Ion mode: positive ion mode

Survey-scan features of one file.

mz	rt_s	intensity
112.959	644	1.3e1
705.330	645	2.0e1
261.225	645	6.0e1
367.143	645	4.7e1
366.149	645	2.4e1
677.377	645	2.0e1
515.322	646	2.8e1
115.965	646	2.7e1
111.519	646	2.5e1
336.262	646	2.3e1
182.986	646	1.6e1
368.644	646	1.2e1
241.888	647	2.2e1
117.964	647	1.2e1
112.962	648	1.4e1
145.942	648	2.0e1
154.995	648	2.0e1
186.961	649	4.0e1
128.951	649	3.7e1
158.003	649	1.3e1
111.984	649	2.4e1
112.519	649	1.6e1
468.308	649	1.4e1
478.294	650	1.3e1
492.273	651	1.8e1
143.956	653	2.3e1
110.018	655	4.2e1
141.965	656	7.1e1
113.013	656	1.9e1
158.003	656	1.7e1
143.960	657	2.7e1
117.960	657	1.2e1
241.886	657	1.9e1
184.988	658	2.3e1
115.967	659	2.8e1
520.263	659	3.0e1
128.955	661	3.5e1
661.367	661	1.3e1
1016.552	662	1.6e1
487.246	662	6.1e1
156.980	662	1.5e1
469.237	663	4.1e1
527.240	663	3.8e1
241.884	663	1.9e1
115.963	663	2.1e1
278.222	664	6.6e1
113.963	664	5.9e1
186.953	664	2.6e1
111.519	664	2.4e1
112.962	664	1.4e1
112.518	664	1.4e1
577.266	665	2.0e1
351.145	665	1.6e1
469.226	665	2.8e1
128.954	666	3.8e1
337.276	667	4.5e1
130.970	667	2.5e1
154.993	667	2.1e1
335.251	668	2.3e1
143.959	668	2.4e1
494.331	668	1.8e1
112.514	668	1.4e1
288.625	669	1.3e1
115.966	670	1.8e1
542.323	670	1.5e1
412.208	671	2.8e1
111.521	671	2.7e1
186.958	671	3.3e1
287.632	671	2.3e1
113.015	671	1.8e1
633.204	672	5.0e1
452.246	672	3.6e1
130.967	673	2.8e1
240.101	673	1.6e1
112.519	673	1.5e1
139.988	673	3.8e1
115.966	673	2.6e1
634.197	673	1.7e1
241.885	673	1.7e1
601.262	673	1.3e1
487.249	674	6.0e1
596.303	674	2.1e1
532.354	675	3.4e1
524.284	675	1.6e1
117.961	675	1.5e1
113.965	676	4.7e1
532.343	676	4.4e1
355.276	676	2.7e1
537.303	676	6.1e1
580.286	676	3.9e1
632.198	676	2.6e1
111.982	676	1.6e1
261.218	677	3.6e1
145.958	678	1.4e1
992.601	678	1.2e1
141.959	679	4.2e1
261.224	679	3.4e1
580.284	679	4.3e1
558.171	679	4.1e1
546.357	679	3.4e1
482.320	679	2.6e1
561.174	679	2.4e1
143.958	679	2.0e1
983.528	679	1.6e1
637.202	679	1.6e1
982.540	680	3.0e1
1009.496	681	1.4e1
498.304	681	1.3e1
412.208	681	2.6e1
553.276	681	1.3e1
523.283	682	5.8e1
470.236	682	3.2e1
488.243	682	5.2e1
489.255	682	3.4e1
558.165	682	2.9e1
112.518	682	2.1e1
240.099	683	2.6e1
113.013	683	1.5e1
527.250	683	3.0e1
410.197	683	1.3e1
141.962	684	5.8e1
575.250	684	1.3e1
580.279	685	3.7e1
259.207	685	2.7e1
184.986	685	2.2e1
543.300	685	1.3e1
452.243	686	5.4e1
287.626	686	2.8e1
563.191	686	1.9e1
596.307	686	2.8e1
529.254	687	2.1e1
524.286	688	2.8e1
130.968	688	2.1e1
992.611	688	1.9e1
562.269	688	1.7e1
511.265	688	1.6e1
601.267	688	1.4e1
506.310	688	1.3e1
546.358	689	6.4e1
460.279	689	2.0e1
286.124	689	1.8e1
336.266	689	5.8e1
635.202	690	5.9e1
489.254	690	3.2e1
115.964	690	2.6e1
515.324	690	2.0e1
580.282	690	5.9e1
113.964	690	5.1e1
569.236	690	3.0e1
543.284	691	2.6e1
553.279	691	2.0e1
497.313	691	6.2e1
543.265	691	2.4e1
506.274	691	1.4e1
336.259	692	4.8e1
568.239	692	3.7e1
261.224	693	6.9e1
480.306	693	4.2e1
489.266	693	3.0e1
140.996	693	1.7e1
111.982	693	1.5e1
141.962	694	6.0e1
311.031	694	1.3e1
140.992	694	1.4e1
497.305	695	2.4e1
982.560	695	1.4e1
471.147	696	2.1e1
223.994	696	1.4e1
560.189	696	1.5e1
515.313	696	1.4e1
111.519	697	2.6e1
619.259	697	2.0e1
533.360	697	1.7e1
140.996	697	1.4e1
470.234	698	2.5e1
505.259	698	4.0e1
338.283	698	2.8e1
184.988	698	2.7e1
471.242	698	2.4e1
355.275	698	1.2e1
597.305	699	5.1e1
507.275	699	4.9e1
452.240	699	3.3e1
560.166	699	2.0e1
546.369	700	3.7e1
229.044	700	1.4e1
269.172	700	1.4e1
241.890	700	2.0e1
598.302	701	1.4e1
261.222	702	5.6e1
139.988	702	4.3e1
538.315	702	3.8e1
454.295	703	2.1e1
497.317	703	3.7e1
112.516	703	1.6e1
532.341	704	5.4e1
130.966	704	2.2e1
243.210	704	2.0e1
515.321	704	1.4e1
635.207	704	2.2e1
